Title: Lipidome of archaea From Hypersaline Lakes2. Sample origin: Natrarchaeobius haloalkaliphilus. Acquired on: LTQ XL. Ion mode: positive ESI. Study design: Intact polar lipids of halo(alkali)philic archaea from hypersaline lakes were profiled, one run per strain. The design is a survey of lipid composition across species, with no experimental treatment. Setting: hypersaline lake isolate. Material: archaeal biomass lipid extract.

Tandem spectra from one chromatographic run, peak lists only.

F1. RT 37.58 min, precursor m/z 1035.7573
BEGIN PEAKS
221.255 362
265.235 534
309.264 1000
313.250 761
353.229 465
357.416 767
397.285 608
398.335 299
441.310 426
485.453 349
529.325 479
573.272 722
617.290 346
661.486 327
665.477 322
705.365 268
709.554 230
811.532 876
947.687 850
948.703 352
991.788 614
992.839 508
END PEAKS

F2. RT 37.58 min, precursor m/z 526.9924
BEGIN PEAKS
133.170 147
177.141 131
207.835 83
229.761 145
265.255 95
273.774 121
295.709 61
309.272 63
313.387 116
319.817 131
341.767 189
357.263 116
363.908 158
385.899 100
406.261 538
407.034 238
415.024 1000
416.008 75
483.131 175
503.487 52
504.962 80
518.278 134
END PEAKS

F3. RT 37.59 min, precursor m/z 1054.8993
BEGIN PEAKS
265.254 31
309.298 48
313.367 38
353.328 31
357.260 64
811.540 31
1035.703 1000
1036.763 493
1037.722 128
END PEAKS

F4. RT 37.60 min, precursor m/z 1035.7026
BEGIN PEAKS
221.236 315
265.241 428
309.223 868
313.275 724
353.343 459
357.394 595
397.271 475
441.337 363
485.331 801
529.407 608
573.362 444
577.348 307
617.413 321
639.699 310
661.491 264
705.465 232
749.551 270
811.686 1000
885.521 287
947.687 622
991.770 732
992.790 385
END PEAKS

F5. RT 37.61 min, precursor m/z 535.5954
BEGIN PEAKS
415.075 109
527.020 1000
527.629 454
END PEAKS

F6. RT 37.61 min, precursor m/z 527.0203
BEGIN PEAKS
133.125 140
177.099 139
199.213 101
221.212 255
251.787 208
265.118 147
273.789 143
295.888 55
313.336 145
319.677 133
320.350 55
341.914 370
357.312 151
363.822 135
385.792 116
406.428 1000
414.780 928
482.964 141
503.456 66
504.878 107
505.579 59
518.448 65
END PEAKS

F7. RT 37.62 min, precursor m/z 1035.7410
BEGIN PEAKS
221.220 213
265.232 389
309.296 755
353.257 406
357.346 1000
397.426 458
441.276 521
485.560 473
529.271 418
573.532 408
617.367 266
661.515 251
665.600 218
705.436 228
771.479 260
811.664 651
812.493 360
815.487 264
903.350 312
947.780 643
991.587 494
992.891 242
END PEAKS

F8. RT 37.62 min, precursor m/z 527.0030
BEGIN PEAKS
133.171 97
177.181 120
207.875 84
221.140 158
229.803 196
243.219 135
251.808 186
265.287 102
313.348 121
319.929 127
341.734 182
357.225 113
363.846 126
384.373 76
385.945 111
406.323 494
406.976 258
415.032 1000
483.125 147
503.347 67
505.020 147
518.262 133
END PEAKS

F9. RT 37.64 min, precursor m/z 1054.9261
BEGIN PEAKS
265.273 32
309.313 43
313.283 45
353.238 44
357.214 58
397.402 30
441.202 33
529.395 31
811.596 45
1035.713 1000
1036.713 572
1037.671 168
1038.673 36
END PEAKS

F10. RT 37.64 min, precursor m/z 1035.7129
BEGIN PEAKS
221.150 272
265.334 483
309.232 535
313.294 738
353.323 824
357.179 1000
397.060 572
441.349 380
485.456 449
529.334 470
573.495 288
617.336 233
639.631 223
661.623 261
665.122 332
683.577 287
709.471 292
811.550 467
947.921 418
948.743 267
991.708 452
1017.681 284
END PEAKS

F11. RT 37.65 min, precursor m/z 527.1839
BEGIN PEAKS
133.072 118
177.102 124
199.248 89
207.784 70
221.210 204
229.792 197
243.136 89
251.832 154
265.190 69
273.816 169
313.267 105
319.845 112
341.942 282
357.294 123
363.805 76
364.444 66
385.686 69
406.422 680
414.970 1000
482.938 115
504.783 94
518.519 87
END PEAKS

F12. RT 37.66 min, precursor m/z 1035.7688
BEGIN PEAKS
265.244 339
309.289 616
313.337 676
353.303 586
355.400 236
357.380 981
397.433 761
399.194 289
441.401 593
485.390 486
529.341 209
573.524 541
595.667 213
617.420 300
621.299 279
753.371 222
811.489 623
815.610 220
929.586 258
947.680 809
991.756 1000
992.756 543
END PEAKS
